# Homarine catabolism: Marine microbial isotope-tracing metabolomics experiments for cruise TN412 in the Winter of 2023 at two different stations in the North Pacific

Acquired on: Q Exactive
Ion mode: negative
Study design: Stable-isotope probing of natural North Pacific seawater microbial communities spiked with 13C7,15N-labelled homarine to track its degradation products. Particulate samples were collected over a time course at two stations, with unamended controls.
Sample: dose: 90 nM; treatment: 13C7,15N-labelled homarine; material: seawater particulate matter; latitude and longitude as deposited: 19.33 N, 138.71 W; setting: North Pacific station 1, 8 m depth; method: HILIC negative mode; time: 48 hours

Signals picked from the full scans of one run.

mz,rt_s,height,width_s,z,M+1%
136.051,1276,1.2e5,7,-,-
145.051,1276,9.3e4,15,-,-
118.040,1276,8.1e4,5,-,-
171.067,1276,5.2e4,13,-,-
96.008,1276,4.4e4,27,-,-
283.629,1276,3.9e4,16,-,-
133.051,1276,3.7e4,9,-,-
114.019,1276,3.6e4,12,-,-
111.019,1276,3.2e4,9,-,-
87.019,1277,2.8e4,9,-,-
274.919,1279,3.0e4,11,-,-
61.017,1280,1.2e5,10,-,-
61.115,1281,1.7e5,8,-,-
61.027,1281,7.0e4,12,-,-
212.877,1281,3.6e4,25,-,-
211.277,1281,3.5e4,30,-,-
294.924,1282,2.9e4,7,-,-
72.008,1282,2.3e4,11,-,-
214.080,1283,1.3e5,46,-,-
141.000,1283,9.4e4,26,-,-
61.004,1283,5.5e4,24,-,-
292.916,1283,4.0e4,21,-,-
120.988,1283,3.6e4,31,-,-
137.035,1283,3.2e4,5,-,-
143.070,1284,4.0e4,46,-,-
198.966,1285,3.3e4,4,-,-
94.029,1285,2.7e4,5,-,-
314.886,1285,2.4e4,8,-,-
212.133,1286,3.3e4,14,-,-
156.939,1286,2.9e4,16,-,-
95.979,1287,4.1e4,8,-,-
159.067,1289,3.8e4,8,-,-
111.055,1289,3.2e4,9,-,-
151.039,1289,3.1e4,50,-,-
78.918,1289,2.7e4,8,-,-
65.997,1290,4.7e4,6,-,-
162.066,1290,2.4e4,10,-,-
111.936,1291,4.8e4,21,-,-
199.170,1291,4.6e4,41,-,-
117.928,1291,3.0e4,4,-,-
